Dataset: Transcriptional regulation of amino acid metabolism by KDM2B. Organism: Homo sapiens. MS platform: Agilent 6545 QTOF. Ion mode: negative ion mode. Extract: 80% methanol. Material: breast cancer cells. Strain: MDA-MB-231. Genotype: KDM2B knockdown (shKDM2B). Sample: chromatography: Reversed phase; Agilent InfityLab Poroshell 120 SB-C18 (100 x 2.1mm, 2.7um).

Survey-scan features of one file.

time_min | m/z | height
13.37 | 301.1663 | 1.7e5
13.37 | 287.1863 | 5.1e4
13.38 | 243.1603 | 2.4e5
13.38 | 429.0172 | 1.2e5
13.39 | 329.1759 | 1.1e5
13.39 | 525.0187 | 7.9e4
13.39 | 269.1393 | 5.2e4
13.40 | 266.1150 | 4.1e5
13.40 | 375.0069 | 1.1e5
13.41 | 475.0211 | 1.2e5
13.41 | 452.9985 | 1.1e5
13.41 | 227.1284 | 6.6e4
13.42 | 367.0012 | 8.9e4
13.42 | 244.9850 | 7.1e4
13.42 | 302.9873 | 6.9e4
13.42 | 573.0183 | 6.1e4
13.43 | 322.9935 | 1.5e5
13.44 | 435.0077 | 1.7e5
13.44 | 374.9898 | 1.4e5
13.44 | 563.0168 | 1.0e5
13.45 | 332.9982 | 8.9e4
13.45 | 393.0168 | 8.3e4
13.47 | 461.0065 | 1.0e5
13.47 | 527.0142 | 9.6e4
13.48 | 311.0128 | 4.5e4
13.48 | 201.1126 | 4.5e4
13.49 | 406.9950 | 1.0e5
13.49 | 456.9937 | 7.8e4
13.49 | 313.1656 | 6.1e4
13.49 | 287.1505 | 5.9e4
13.50 | 355.0204 | 2.0e5
13.50 | 213.1494 | 1.3e5
13.50 | 173.0269 | 1.1e5
13.50 | 324.9898 | 9.2e4
13.51 | 239.1286 | 4.1e5
13.51 | 396.9923 | 1.2e5
13.52 | 505.0113 | 2.7e5
13.52 | 463.0020 | 1.1e5
13.52 | 549.0190 | 8.5e4
13.52 | 575.0156 | 6.8e4
13.52 | 488.0234 | 5.0e4
13.52 | 245.1759 | 4.4e4
13.54 | 96.9682 | 3.3e5
13.54 | 471.0080 | 1.3e5
13.54 | 411.0078 | 1.2e5
13.54 | 375.0068 | 1.2e5
13.54 | 488.9986 | 9.7e4
13.55 | 481.0130 | 1.3e5
13.55 | 453.0177 | 1.2e5
13.55 | 495.0282 | 1.1e5
13.55 | 338.9886 | 1.1e5
13.55 | 273.1710 | 8.7e4
13.56 | 449.0239 | 1.7e5
13.57 | 334.9939 | 1.3e5
13.57 | 380.9978 | 1.0e5
13.57 | 253.1448 | 5.2e4
13.58 | 96.9587 | 3.0e5
13.58 | 139.9963 | 2.8e5
13.58 | 467.0145 | 1.9e5
13.58 | 421.0930 | 1.7e5
13.58 | 529.0311 | 1.5e5
13.58 | 243.1602 | 1.4e5
13.58 | 493.0116 | 1.1e5
13.58 | 427.0203 | 8.6e4
13.58 | 627.0269 | 8.4e4
13.58 | 107.0143 | 7.7e4
13.58 | 317.1974 | 7.2e4
13.59 | 485.1925 | 2.1e5
13.59 | 461.0053 | 1.0e5
13.59 | 525.0560 | 8.0e4
13.59 | 259.1916 | 6.5e4
13.61 | 521.1705 | 4.4e4
13.61 | 381.0173 | 8.3e4
13.61 | 391.1806 | 4.6e4
13.63 | 457.0307 | 9.4e4
13.63 | 613.0116 | 6.3e4
13.63 | 289.0731 | 5.3e4
13.64 | 277.1810 | 7.2e4
13.65 | 215.1648 | 3.8e5
13.65 | 394.9950 | 8.4e4
13.65 | 299.1870 | 7.7e4
13.65 | 377.1583 | 5.6e4
13.66 | 355.1761 | 1.7e5
13.66 | 325.1846 | 1.5e5
13.66 | 481.0305 | 1.3e5
13.66 | 595.0219 | 8.9e4
13.66 | 345.1478 | 7.4e4
13.67 | 415.0020 | 1.3e5
13.67 | 270.1714 | 1.2e5
13.67 | 329.1528 | 9.3e4
13.67 | 339.0071 | 8.4e4
13.67 | 223.8484 | 4.6e4
13.68 | 360.9910 | 7.6e4
13.68 | 393.0173 | 7.5e4
13.68 | 221.1542 | 5.1e4
13.70 | 187.0424 | 5.0e4
13.72 | 237.1493 | 1.7e5
13.72 | 279.0536 | 9.6e4
13.72 | 313.1486 | 7.9e4
13.72 | 194.0295 | 7.0e4
13.72 | 573.0398 | 5.4e4
13.73 | 519.0274 | 2.4e5
13.73 | 565.0125 | 1.2e5
13.73 | 173.0269 | 1.2e5
13.73 | 397.0111 | 1.1e5
13.73 | 607.0241 | 5.9e4
13.74 | 244.1379 | 1.5e5
13.76 | 377.0039 | 9.2e4
13.76 | 605.0253 | 5.1e4
13.77 | 337.0093 | 9.1e4
13.77 | 365.0236 | 9.1e4
13.77 | 575.0550 | 6.5e4
13.77 | 552.0365 | 4.4e4
13.78 | 375.0527 | 3.2e5
13.78 | 96.9587 | 3.0e5
13.78 | 286.9955 | 5.3e4
13.78 | 330.0487 | 4.4e4
13.79 | 382.9953 | 9.4e4
13.79 | 395.0134 | 8.3e4
13.80 | 452.9985 | 1.4e5
13.80 | 509.0241 | 1.0e5
13.80 | 380.9982 | 9.8e4
13.80 | 615.0489 | 7.8e4
13.80 | 571.0412 | 6.8e4
13.82 | 267.1600 | 7.2e4
13.82 | 329.2336 | 6.3e4
13.84 | 406.9948 | 8.2e4
13.84 | 607.0228 | 5.8e4
13.85 | 439.0012 | 1.2e5
13.85 | 392.9979 | 1.1e5
13.85 | 431.0148 | 1.1e5
13.85 | 527.0143 | 1.0e5
13.85 | 396.9923 | 9.6e4
13.85 | 507.0283 | 9.3e4
13.85 | 365.0047 | 7.2e4
13.86 | 173.0269 | 1.2e5
13.86 | 447.0082 | 1.1e5
13.86 | 575.0146 | 7.9e4
13.86 | 659.0341 | 5.2e4
13.86 | 657.0192 | 4.4e4
13.88 | 547.0206 | 1.7e5
13.88 | 283.1915 | 1.5e5
13.88 | 421.0106 | 1.2e5
13.88 | 513.0372 | 1.1e5
13.88 | 525.0177 | 9.3e4
13.88 | 294.0643 | 6.2e4
13.88 | 641.0458 | 5.3e4
13.88 | 273.2072 | 4.9e4
13.90 | 360.9909 | 1.1e5
13.90 | 427.0016 | 9.0e4
13.90 | 363.0071 | 7.3e4
13.90 | 591.0291 | 6.9e4
13.91 | 518.1787 | 1.2e5
13.91 | 495.0094 | 1.0e5
13.91 | 639.0301 | 4.5e4
13.92 | 173.0447 | 1.1e5
13.92 | 162.0424 | 4.4e4
13.93 | 294.1097 | 9.6e4
13.93 | 301.2022 | 5.7e4
13.94 | 331.0462 | 7.2e4
13.95 | 322.9934 | 1.1e5
13.96 | 187.1330 | 1.4e5
13.97 | 631.0436 | 4.3e4
13.99 | 537.0178 | 2.3e5
13.99 | 162.0187 | 1.3e5
13.99 | 481.0304 | 1.2e5
13.99 | 336.1458 | 6.0e4
13.99 | 312.9917 | 4.8e4
14.00 | 565.0122 | 1.5e5
14.00 | 257.1759 | 9.9e4
14.00 | 525.0564 | 7.7e4
14.00 | 571.0404 | 6.8e4
14.00 | 302.9873 | 5.8e4
14.00 | 603.0482 | 5.1e4
14.00 | 331.2131 | 4.3e4
14.01 | 287.2232 | 2.4e5
14.01 | 557.0247 | 8.8e4
14.01 | 303.2178 | 5.4e4
14.02 | 173.0269 | 1.3e5
14.02 | 329.0039 | 6.7e4
14.02 | 295.1552 | 5.9e4
14.02 | 314.9883 | 4.9e4
14.02 | 286.9958 | 4.5e4
14.04 | 313.1485 | 2.8e5
14.04 | 579.0287 | 1.5e5
14.04 | 299.1869 | 1.4e5
14.04 | 531.0277 | 1.4e5
14.04 | 490.9947 | 1.3e5
14.04 | 288.0348 | 6.6e4
14.04 | 570.0270 | 4.7e4
14.04 | 649.0324 | 4.3e4
14.04 | 293.0688 | 4.3e4
14.05 | 416.9980 | 1.1e5
14.05 | 349.0119 | 5.8e4
14.05 | 346.0572 | 5.4e4
14.07 | 269.1760 | 9.8e4
14.07 | 374.9889 | 8.9e4
14.07 | 585.0183 | 8.5e4
14.07 | 567.0281 | 8.3e4
14.07 | 395.0131 | 8.0e4
